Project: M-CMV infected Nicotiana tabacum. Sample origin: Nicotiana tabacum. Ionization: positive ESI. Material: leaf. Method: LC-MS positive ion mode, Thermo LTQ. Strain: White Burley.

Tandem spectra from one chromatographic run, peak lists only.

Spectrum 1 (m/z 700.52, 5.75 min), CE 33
strong (>30%): 683.44
medium (5-30%): 333.39 429.33 370.43 369.31 664.55 646.73 357.44
weak (<5%): 682.20 681.21 430.34 550.78 358.45 295.26

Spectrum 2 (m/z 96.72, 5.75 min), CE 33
strong (>30%): 95.93
medium (5-30%): 97.00

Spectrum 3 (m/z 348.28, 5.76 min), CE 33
strong (>30%): 331.12

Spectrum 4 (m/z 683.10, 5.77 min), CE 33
strong (>30%): 413.08 369.52 667.55 425.29 651.75 649.66 665.83 664.97 650.56 370.52
medium (5-30%): 315.47 429.19 663.79 493.41 427.47 622.50 371.60 668.57 368.64 356.11 550.65 367.53

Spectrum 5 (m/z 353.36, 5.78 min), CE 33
strong (>30%): 216.94 321.16 318.40 324.35 149.09 227.18 109.00 291.59 335.63 310.22 180.32 271.95
medium (5-30%): 289.48 305.29 297.51

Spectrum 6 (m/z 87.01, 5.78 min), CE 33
strong (>30%): 86.94
medium (5-30%): 86.03

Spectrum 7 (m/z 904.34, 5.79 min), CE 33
strong (>30%): 843.81 867.67 885.78 603.72 629.66 844.84
medium (5-30%): 817.80 868.59 886.81 885.00 286.97 605.73 625.74 575.75 626.78 630.83 631.74 842.73 647.69 869.96 604.70 606.66

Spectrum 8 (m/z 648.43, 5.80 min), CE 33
strong (>30%): 630.69
medium (5-30%): 279.28 629.91 359.47 369.42 371.33
weak (<5%): 367.44 453.69 613.72 439.41 628.74 337.36 535.57 335.14 283.18 345.47 427.62 385.55 393.52 353.50 631.69 463.63

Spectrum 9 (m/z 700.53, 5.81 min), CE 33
strong (>30%): 683.40 333.37 429.33
medium (5-30%): 682.73 357.31 370.45 664.57 430.41 369.44 681.23
weak (<5%): 443.46 358.33 646.74 564.80 295.36

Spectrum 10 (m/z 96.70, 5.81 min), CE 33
strong (>30%): 95.78
medium (5-30%): 96.96

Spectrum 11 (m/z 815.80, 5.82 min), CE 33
strong (>30%): 519.43 797.95 629.70 797.21 520.47 536.54 535.49
medium (5-30%): 795.91 754.94 630.66 744.63 521.49 755.70 779.78 738.58 634.84 537.61 704.65 729.95 762.33 446.42 727.70

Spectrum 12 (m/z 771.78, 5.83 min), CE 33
strong (>30%): 493.50 519.45
medium (5-30%): 494.48 520.46
weak (<5%): 491.43

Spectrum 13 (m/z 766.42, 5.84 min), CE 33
strong (>30%): 587.69
medium (5-30%): 569.69
weak (<5%): 335.38 731.41 495.67 521.64 463.59 309.45 549.62

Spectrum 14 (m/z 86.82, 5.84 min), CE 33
strong (>30%): 86.91
medium (5-30%): 85.97

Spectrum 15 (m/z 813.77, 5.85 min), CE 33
strong (>30%): 519.55 535.45
medium (5-30%): 520.54 536.54 752.76
weak (<5%): 627.65 753.77 743.69

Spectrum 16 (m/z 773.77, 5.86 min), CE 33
strong (>30%): 493.46 519.54
medium (5-30%): 494.53 491.52 520.51 521.55
weak (<5%): 495.54 522.55

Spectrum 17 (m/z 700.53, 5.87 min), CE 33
strong (>30%): 683.57 429.27
medium (5-30%): 682.87 357.32 333.32 681.43 375.26
weak (<5%): 430.45 358.38 643.46

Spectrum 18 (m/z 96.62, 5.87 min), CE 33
strong (>30%): 95.91
medium (5-30%): 96.95

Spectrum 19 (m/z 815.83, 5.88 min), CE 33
strong (>30%): 536.47 535.45 520.43 797.74 519.43
medium (5-30%): 629.81 537.50 521.14 738.86
weak (<5%): 630.60 779.59 794.17 466.26 521.75 744.80 478.96 754.67 628.33

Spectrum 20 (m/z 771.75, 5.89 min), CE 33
strong (>30%): 491.43 493.45 521.57 519.54
medium (5-30%): 492.45 494.55 520.67 522.51

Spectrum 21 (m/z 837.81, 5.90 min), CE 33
strong (>30%): 778.72 779.87
medium (5-30%): 654.81
weak (<5%): 655.88

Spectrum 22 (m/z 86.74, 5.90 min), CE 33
strong (>30%): 86.86
weak (<5%): 54.89 69.99

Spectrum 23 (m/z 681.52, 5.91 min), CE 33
strong (>30%): 663.45 664.62
medium (5-30%): 492.46 506.62 505.68 649.48 507.61 650.70 424.27 491.52 648.57 493.52 520.63
weak (<5%): 667.57 369.29 613.48 631.67 212.32 635.77 311.36 644.82 412.35

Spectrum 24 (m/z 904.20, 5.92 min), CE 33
strong (>30%): 603.64 629.52 625.50 885.61 867.59 605.69 869.75 843.67 575.71 817.62 884.81 287.24 631.59 604.86 886.59 868.84
medium (5-30%): 868.22 613.43 630.69 621.61 606.86 835.44

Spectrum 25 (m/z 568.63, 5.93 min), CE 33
strong (>30%): 476.42 338.31
medium (5-30%): 430.55 549.48 197.20 550.63 209.18 429.54 184.98 323.39 225.25 187.27 221.15 337.40 183.22 458.50 211.28 263.24 415.54 339.42 535.70 249.24

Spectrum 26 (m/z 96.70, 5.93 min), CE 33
strong (>30%): 95.92
medium (5-30%): 96.87

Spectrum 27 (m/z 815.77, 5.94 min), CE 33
strong (>30%): 797.67
medium (5-30%): 629.78 738.63 519.73 630.68 537.32 521.47 779.56 536.36
weak (<5%): 522.47 770.62 579.38 461.81 533.34 651.94 345.37 455.10 559.57 551.79

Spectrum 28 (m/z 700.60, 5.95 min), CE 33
strong (>30%): 683.41 429.35
medium (5-30%): 357.38 682.69 681.55 430.31
weak (<5%): 375.26 358.32 269.14 680.83 665.56 333.41 411.54

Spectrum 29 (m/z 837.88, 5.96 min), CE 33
strong (>30%): 778.68 779.71
medium (5-30%): 654.77
weak (<5%): 655.79

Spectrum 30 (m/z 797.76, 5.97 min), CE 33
strong (>30%): 519.47
medium (5-30%): 520.41
